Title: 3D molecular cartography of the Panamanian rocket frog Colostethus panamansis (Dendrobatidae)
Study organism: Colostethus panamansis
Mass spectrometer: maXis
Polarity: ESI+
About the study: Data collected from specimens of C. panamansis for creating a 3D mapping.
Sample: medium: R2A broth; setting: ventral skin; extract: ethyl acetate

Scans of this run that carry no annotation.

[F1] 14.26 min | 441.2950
50-100% | 312.1795; 396.2490
15-50% | 209.1175; 313.1811; 397.2513; 423.2984
0-15% | 181.1194; 227.1248; 298.1645; 382.2345

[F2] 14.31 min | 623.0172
50-100% | 540.0056
15-50% | 393.9697; 413.9774; 475.9910; 477.9877; 558.0140
0-15% | 289.9404; 331.9525; 415.9702; 455.9940

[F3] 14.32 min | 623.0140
50-100% | 540.0061
15-50% | 331.9549; 393.9699; 415.9688; 455.9839; 475.9943; 477.9892; 558.0168
0-15% | 413.9758; 541.0071

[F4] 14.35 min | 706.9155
50-100% | 212.1660; 341.2070; 454.2896
15-50% | 102.0549; 184.1686; 219.1317; 342.2090; 455.2940; 567.3763; 568.3735

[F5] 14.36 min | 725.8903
50-100% | 213.1674; 659.3890; 673.8915
15-50% | 205.1077; 551.7949; 556.3062; 626.3362; 659.8964; 682.8947; 717.9112

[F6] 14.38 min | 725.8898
50-100% | 212.1655; 602.8604; 659.8890; 673.3835; 673.8883; 716.9036
15-50% | 184.1676; 555.7997; 603.3577; 717.4012

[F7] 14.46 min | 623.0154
50-100% | 540.0044
15-50% | 393.9720; 413.9776; 455.9848; 475.9942; 477.9876; 558.0176
0-15% | 331.9565; 351.9609; 541.0067

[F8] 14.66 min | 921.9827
50-100% | 263.9052; 453.3265; 553.8928; 607.0377; 622.0223; 644.0132; 658.5703; 725.5433; 739.0796; 868.4399

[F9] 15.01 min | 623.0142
50-100% | 540.0060
15-50% | 393.9690; 415.9733; 455.9869; 475.9924; 477.9899; 558.0155
0-15% | 331.9516; 413.9739; 541.0073

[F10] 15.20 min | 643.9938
50-100% | 387.9383; 413.2969; 425.1609; 459.9524; 469.2727; 479.7712; 489.0409; 589.7438; 600.0466; 602.0346

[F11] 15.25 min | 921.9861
50-100% | 622.0272
15-50% | 249.1023; 305.2456; 552.8284; 571.7198; 643.9974; 670.3628; 697.7593; 723.6187; 824.5773

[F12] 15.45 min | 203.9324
50-100% | 167.9160; 185.9294; 186.9360
15-50% | 99.9691; 148.1144; 149.9045; 149.9855; 168.9181; 169.9298; 184.9851

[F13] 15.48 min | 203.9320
50-100% | 185.9286
15-50% | 103.9474; 140.1070; 160.0719; 166.9464; 167.8839; 167.9163; 185.0411; 187.9209; 188.9334

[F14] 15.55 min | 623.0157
50-100% | 540.0056
15-50% | 393.9691; 413.9762; 415.9732; 455.9857; 475.9920; 477.9890; 558.0153
0-15% | 331.9538; 541.0089

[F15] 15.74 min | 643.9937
50-100% | 401.7816; 407.0038; 602.0332
15-50% | 154.0248; 374.7072; 472.8601; 493.9218; 563.5544; 603.0599; 604.0329

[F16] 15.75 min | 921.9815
50-100% | 622.0303
15-50% | 561.4297; 567.2603; 587.5978; 655.9477; 683.7251; 688.6455; 807.5931; 885.6423; 888.0820

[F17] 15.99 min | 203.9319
50-100% | 149.9086; 167.9136; 184.9575; 185.9325
15-50% | 148.0997; 166.9458; 177.9086; 186.0511; 186.9307; 201.9432

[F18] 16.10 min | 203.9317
50-100% | 168.9264; 185.9255; 186.9382
15-50% | 132.9050; 149.9095; 166.9492; 167.9108; 177.9108; 184.9581; 185.0408

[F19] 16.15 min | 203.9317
50-100% | 149.9036; 166.9413; 167.9183; 168.9250; 185.9285
15-50% | 114.9551; 130.9266; 148.9349; 184.9569; 186.9380

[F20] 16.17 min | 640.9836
50-100% | 540.0024; 602.0258
15-50% | 179.0780; 377.1154; 441.1238; 451.2075; 460.9767; 519.9954; 521.8905; 582.0344

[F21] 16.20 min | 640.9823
50-100% | 602.0273
15-50% | 352.9419; 362.8501; 381.0739; 427.9576; 519.0215; 523.8329; 567.8228; 582.0052; 601.9890

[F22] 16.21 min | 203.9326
50-100% | 185.9295
15-50% | 149.9012; 150.9380; 166.9481; 167.9143; 168.9187; 184.9553; 186.9321; 187.9295; 199.9301

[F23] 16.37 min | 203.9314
50-100% | 167.9138; 185.9253
15-50% | 133.0241; 136.9474; 150.9184; 166.9494; 167.9484; 168.9239; 184.9591; 186.0471

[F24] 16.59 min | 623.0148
50-100% | 540.0056
15-50% | 393.9687; 455.9861; 475.9944; 477.9888; 558.0179
0-15% | 331.9539; 413.9766; 415.9726; 541.0085

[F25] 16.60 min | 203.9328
50-100% | 166.9429; 168.9220; 184.9521; 185.9290; 186.9339; 187.9390
15-50% | 146.9415; 150.9104; 167.9168; 179.0225

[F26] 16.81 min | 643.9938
50-100% | 602.0233
15-50% | 103.0065; 123.0341; 204.9751; 409.2644; 469.7637; 493.9267; 540.0198; 549.7279; 561.9964

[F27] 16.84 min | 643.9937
50-100% | 572.7289; 602.0317; 604.0349; 622.0181; 629.7004

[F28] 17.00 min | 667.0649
50-100% | 622.0286
0-15% | 540.0098; 623.0331

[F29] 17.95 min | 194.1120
50-100% | 107.0493; 135.0436
0-15% | 108.0522; 136.0470

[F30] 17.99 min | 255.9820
50-100% | 240.9617
15-50% | 204.9405; 206.9210; 208.8806; 213.8843; 222.9514; 236.9308; 238.9621; 241.9636; 242.9455

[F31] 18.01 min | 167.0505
50-100% | 151.0227
15-50% | 133.0140
0-15% | 134.0161; 135.0088; 138.9808; 150.0448; 150.9708; 152.0233; 158.9824; 167.0506

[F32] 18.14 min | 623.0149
50-100% | 540.0057
15-50% | 393.9711; 413.9767; 415.9721; 455.9865; 475.9944; 477.9891; 558.0156
0-15% | 331.9544; 541.0101

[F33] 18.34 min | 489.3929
50-100% | 444.3501
15-50% | 445.3607
0-15% | 97.0974; 131.0103; 282.9054; 426.3414; 445.3279; 446.3454; 454.1359; 472.3314

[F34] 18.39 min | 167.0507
50-100% | 151.0244
15-50% | 133.0141; 152.0267; 153.0232
0-15% | 109.1019; 123.0851; 129.0704; 133.0609; 134.9764; 149.0434

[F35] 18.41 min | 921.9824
50-100% | 239.1387; 269.1468; 374.1439; 486.1199; 582.0370; 622.0227; 712.7659; 725.9647; 782.7079; 858.1948

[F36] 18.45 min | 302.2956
50-100% | 106.0880; 113.0595; 211.1397; 219.0222; 243.0208; 284.3039
15-50% | 141.1243; 166.9908; 286.1722; 289.1935

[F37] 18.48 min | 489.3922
50-100% | 444.3448
15-50% | 445.3514; 446.3455
0-15% | 109.0962; 111.0760; 183.0972; 187.0844; 196.9345; 262.9291; 426.3517

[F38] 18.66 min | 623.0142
50-100% | 540.0048
15-50% | 331.9541; 393.9703; 455.9870; 475.9929; 477.9889; 558.0159
0-15% | 413.9775; 415.9720; 541.0126

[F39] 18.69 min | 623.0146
50-100% | 540.0049
15-50% | 393.9695; 455.9865; 475.9909; 477.9886; 558.0160
0-15% | 331.9548; 413.9757; 415.9714; 541.0076

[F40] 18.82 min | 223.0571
50-100% | 207.0314; 209.0142
15-50% | 160.9599; 172.9888; 179.0064; 180.1140; 192.0057; 208.0386; 210.0077
0-15% | 177.9683

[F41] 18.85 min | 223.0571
50-100% | 207.0317; 209.0112
15-50% | 95.0899; 151.0500; 191.0008; 209.0388; 210.0135
0-15% | 120.0776; 207.1318; 214.9833

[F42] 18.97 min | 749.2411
50-100% | 659.2803
15-50% | 137.0542; 256.1270; 299.1187; 341.2104; 409.1507; 437.2300; 523.2654; 660.3668; 696.6042

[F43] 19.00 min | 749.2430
50-100% | 123.0452; 162.9399; 163.1039; 220.1340; 249.1795; 319.2351; 339.1385; 532.5352; 659.2665; 747.0242

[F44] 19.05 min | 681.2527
50-100% | 591.2714
15-50% | 233.1227; 365.1941; 592.2761; 635.2739; 679.4533
0-15% | 287.1530; 355.2343; 521.4003; 644.0977

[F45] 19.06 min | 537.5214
50-100% | 282.2797
15-50% | 299.3077
0-15% | 223.1714; 254.2495; 281.2960; 283.2836; 300.3071; 311.3210; 347.2501; 535.2991

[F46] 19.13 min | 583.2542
50-100% | 174.1047; 190.9001; 198.0808; 221.1185; 282.2743; 415.2906; 423.2025; 449.3118; 558.1398; 581.2849

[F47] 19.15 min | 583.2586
50-100% | 95.0866; 115.0754; 128.0706; 174.0826; 177.0894; 206.1288; 270.9869; 315.2306; 347.2086; 501.2689

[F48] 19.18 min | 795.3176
50-100% | 705.3536; 749.3394; 793.3582
15-50% | 116.0808; 288.1508; 311.1496; 390.2092; 533.2736; 593.3301; 706.3597

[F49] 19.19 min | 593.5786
50-100% | 310.3086
15-50% | 309.3257; 311.3113; 327.3360
0-15% | 264.1288; 308.2899; 309.1327; 310.0959; 328.3423; 590.4642

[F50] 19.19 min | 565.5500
50-100% | 282.2788; 310.3090
15-50% | 281.2915; 283.2836; 309.3322; 311.3100; 327.3338
0-15% | 137.0600; 299.3047; 562.5259

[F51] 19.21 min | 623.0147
50-100% | 540.0060
15-50% | 393.9728; 413.9747; 455.9897; 475.9937; 477.9878; 558.0175
0-15% | 331.9527; 415.9709; 541.0065

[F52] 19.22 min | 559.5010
50-100% | 112.0788; 143.1050; 161.1313; 267.0075; 319.2220; 325.1667; 333.1284; 335.2179; 443.2445; 513.3490

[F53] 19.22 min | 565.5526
50-100% | 282.2768; 310.3072
15-50% | 283.2796; 309.3291; 327.3371
0-15% | 167.0376; 281.2946; 311.3160; 562.2661; 563.4318

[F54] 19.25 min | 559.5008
50-100% | 168.1027; 181.0841; 214.9294; 225.0673; 229.0543; 263.1296; 270.0924; 309.1760; 315.0359; 364.9653

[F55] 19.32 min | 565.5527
50-100% | 282.2796; 310.3115
15-50% | 281.2942; 283.2825; 299.3066; 309.3206; 311.3132; 327.3342
0-15% | 327.1398; 487.3510

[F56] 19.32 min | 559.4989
50-100% | 99.0444; 133.1005; 140.0685; 181.0852; 213.0415; 292.1740; 303.2238; 305.1270; 347.0492; 359.1630

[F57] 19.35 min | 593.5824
50-100% | 310.3101
15-50% | 309.3255; 311.3107; 327.3375
0-15% | 139.1130; 295.1483; 308.3041; 328.3334; 333.2751; 373.2519

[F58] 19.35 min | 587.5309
50-100% | 123.0423; 137.0563; 185.0460; 197.0333; 227.1169; 322.3142; 325.1682; 403.2842; 496.1892; 558.0238

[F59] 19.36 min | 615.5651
50-100% | 115.0867; 123.0444; 261.1989; 272.0854; 362.1885; 411.0289; 560.5204; 601.0172; 613.5777
15-50% | 347.1436

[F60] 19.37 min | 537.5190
50-100% | 282.2781
15-50% | 283.2825
0-15% | 254.2483; 281.2935; 299.3045; 310.3092
